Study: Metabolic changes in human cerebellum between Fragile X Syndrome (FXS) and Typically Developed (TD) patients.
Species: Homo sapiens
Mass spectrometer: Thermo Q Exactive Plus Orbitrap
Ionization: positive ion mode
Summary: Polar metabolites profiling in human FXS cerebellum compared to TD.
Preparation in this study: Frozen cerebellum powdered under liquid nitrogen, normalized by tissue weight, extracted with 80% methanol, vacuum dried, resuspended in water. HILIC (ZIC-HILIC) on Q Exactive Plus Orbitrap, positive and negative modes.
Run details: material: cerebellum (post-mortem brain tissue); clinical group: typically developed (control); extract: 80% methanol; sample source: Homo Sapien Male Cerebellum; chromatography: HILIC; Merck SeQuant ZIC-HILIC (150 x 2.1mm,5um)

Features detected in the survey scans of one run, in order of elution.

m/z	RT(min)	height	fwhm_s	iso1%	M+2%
211.133	15.89	2.4e4	7	-	-
197.117	15.89	2.2e4	48	-	-
169.086	15.89	2.2e4	28	-	-
300.217	15.89	2.1e4	15	-	-
114.092	15.92	3.3e5	19	-	-
278.970	15.92	2.1e4	12	-	-
258.939	15.94	2.5e4	22	-	-
151.112	15.94	2.0e4	16	-	-
182.009	15.97	3.2e4	16	-	-
753.518	15.97	3.0e4	17	-	-
133.097	15.97	2.5e4	26	-	-
184.170	15.97	2.4e4	29	-	-
123.117	15.97	2.1e4	16	-	-
235.080	15.99	2.5e4	12	-	-
140.996	15.99	2.4e4	13	-	-
158.992	15.99	2.2e4	22	-	-
212.109	15.99	2.1e4	16	-	-
204.123	15.99	2.0e4	26	-	-
230.139	16.01	3.3e4	35	-	-
126.066	16.01	2.9e4	54	-	-
286.958	16.01	2.6e4	35	-	-
300.253	16.01	2.5e4	23	-	-
98.060	16.01	2.4e4	10	-	-
158.922	16.01	2.2e4	25	-	-
152.082	16.01	1.8e4	12	-	-
136.087	16.04	3.7e4	71	-	-
138.055	16.04	2.5e4	36	-	-
212.128	16.04	2.5e4	16	-	-
102.055	16.04	2.4e4	13	-	-
134.118	16.04	2.2e4	13	-	-
137.071	16.04	2.1e4	13	-	-
201.160	16.04	1.6e4	23	-	-
144.066	16.06	3.0e4	6	-	-
288.196	16.06	2.5e4	13	-	-
147.085	16.06	2.3e4	19	-	-
251.200	16.06	2.3e4	12	-	-
213.185	16.06	2.2e4	84	-	-
253.216	16.06	2.2e4	29	-	-
124.087	16.09	6.1e4	33	-	-
97.065	16.09	2.8e4	155	-	-
256.263	16.09	2.5e4	29	-	-
155.957	16.09	2.4e4	35	-	-
194.154	16.09	2.1e4	9	-	-
122.086	16.09	2.1e4	10	-	-
116.976	16.09	2.0e4	20	-	-
336.310	16.11	2.1e4	6	-	-
87.045	16.14	3.8e4	166	-	-
272.222	16.16	1.9e4	25	-	-
198.124	16.21	2.2e4	12	-	-
211.133	16.23	2.3e4	19	-	-
208.133	16.23	1.9e4	12	-	-
124.041	16.26	3.8e4	23	-	-
370.201	16.26	2.4e4	28	-	-
83.050	16.26	2.1e4	12	-	-
107.086	16.28	2.6e4	22	-	-
187.108	16.28	2.0e4	12	-	-
220.169	16.28	1.8e4	10	-	-
753.517	16.31	2.2e4	17	-	-
269.247	16.31	2.1e4	9	-	-
239.128	16.33	2.9e4	16	-	-
122.086	16.33	2.1e4	10	-	-
211.096	16.38	2.0e4	15	-	-
107.967	16.40	2.6e4	22	-	-
